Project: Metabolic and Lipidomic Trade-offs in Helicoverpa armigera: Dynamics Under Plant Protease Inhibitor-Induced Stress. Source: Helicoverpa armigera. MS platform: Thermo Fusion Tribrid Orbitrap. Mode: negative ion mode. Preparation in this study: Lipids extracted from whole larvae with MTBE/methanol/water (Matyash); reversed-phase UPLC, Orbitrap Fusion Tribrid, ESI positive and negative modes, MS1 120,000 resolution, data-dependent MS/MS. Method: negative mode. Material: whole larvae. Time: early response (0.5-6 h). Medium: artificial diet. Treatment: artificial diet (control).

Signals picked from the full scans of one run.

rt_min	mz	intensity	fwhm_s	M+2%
8.35	918.806	1.1e4	23	-
8.35	730.817	9.7e3	79	-
8.35	564.936	9.4e3	79	-
8.35	569.384	9.3e3	9	-
8.38	724.872	7.4e4	97	-
8.38	646.856	7.1e4	98	-
8.38	713.521	6.7e4	14	12
8.38	714.844	4.7e4	98	-
8.38	771.515	2.9e4	48	-
8.38	401.925	2.4e4	97	-
8.38	1081.462	2.3e4	61	-
8.38	537.900	2.1e4	107	-
8.38	575.458	2.0e4	36	-
8.38	850.818	1.9e4	23	-
8.38	570.837	1.7e4	34	-
8.38	605.888	1.7e4	36	-
8.38	640.839	1.6e4	32	-
8.38	240.929	1.6e4	107	-
8.38	364.877	1.6e4	100	-
8.38	594.842	1.5e4	93	-
8.38	296.890	1.4e4	104	-
8.38	458.868	1.4e4	84	-
8.38	711.461	1.4e4	25	-
8.38	907.489	1.2e4	50	-
8.38	298.887	1.1e4	82	-
8.38	428.961	1.0e4	109	-
8.41	376.903	3.1e4	113	-
8.41	568.840	2.7e4	97	-
8.41	432.865	2.6e4	100	-
8.41	333.938	2.0e4	109	-
8.41	839.502	1.8e4	50	-
8.41	572.852	1.8e4	95	-
8.41	638.824	1.7e4	23	-
8.41	434.862	1.6e4	100	-
8.41	436.877	1.5e4	89	-
8.41	808.834	1.3e4	16	-
8.41	706.812	1.1e4	27	-
8.41	496.949	9.7e3	109	-
8.44	945.487	6.5e4	84	-
8.44	807.472	3.8e4	12	-
8.44	521.913	3.3e4	97	-
8.44	660.454	2.5e4	30	-
8.44	328.293	1.9e4	21	-
8.44	1149.449	1.6e4	59	-
8.44	554.805	1.3e4	52	-
8.44	663.422	1.3e4	27	-
8.47	238.931	4.4e4	105	-
8.47	444.891	3.9e4	104	-
8.47	1013.474	3.7e4	78	-
8.47	428.187	3.0e4	16	-
8.47	377.085	1.6e4	84	-
8.47	775.401	1.4e4	12	-
8.47	553.447	1.1e4	30	-
8.47	1165.682	1.1e4	7	-
8.47	221.154	1.0e4	9	-
8.47	458.879	9.8e3	61	-
8.47	377.306	9.5e3	11	-
8.47	781.458	8.5e3	11	-
8.50	721.526	6.2e4	25	12
8.50	683.465	6.0e4	18	23
8.50	399.184	5.5e4	14	-
8.50	710.484	4.4e4	11	-
8.50	810.491	3.3e4	7	-
8.50	627.439	3.0e4	11	25
8.50	666.453	2.9e4	7	-
8.50	609.474	2.9e4	34	-
8.50	645.485	2.8e4	18	-
8.50	473.282	2.7e4	29	-
8.50	777.417	2.7e4	5	-
8.50	807.524	2.6e4	14	-
8.50	361.163	2.5e4	29	-
8.50	236.105	2.0e4	39	-
8.50	659.525	2.0e4	43	-
8.50	805.456	1.6e4	23	-
8.50	746.499	1.6e4	27	-
8.50	381.195	1.6e4	11	-
8.50	583.458	1.5e4	20	-
8.50	470.197	1.4e4	9	-
8.50	789.517	1.4e4	20	-
8.50	329.269	1.4e4	20	-
8.50	947.495	1.4e4	59	-
8.50	409.192	1.3e4	9	-
8.50	699.460	1.1e4	21	-
8.50	622.793	1.0e4	68	-
8.50	875.509	9.7e3	9	-
8.50	630.458	9.7e3	9	-
8.50	865.600	9.7e3	20	-
8.50	388.118	9.1e3	59	-
8.50	527.337	8.7e3	9	-
8.53	712.500	8.5e4	16	14
8.53	536.884	4.1e4	102	-
8.53	604.872	3.4e4	102	-
8.53	747.515	3.3e4	14	-
8.53	815.502	2.4e4	13	-
8.53	708.469	2.4e4	16	-
8.53	926.524	2.3e4	52	-
8.53	564.403	2.1e4	11	-
8.53	311.168	1.8e4	21	-
8.53	332.922	1.6e4	59	-
8.53	883.489	1.4e4	27	-
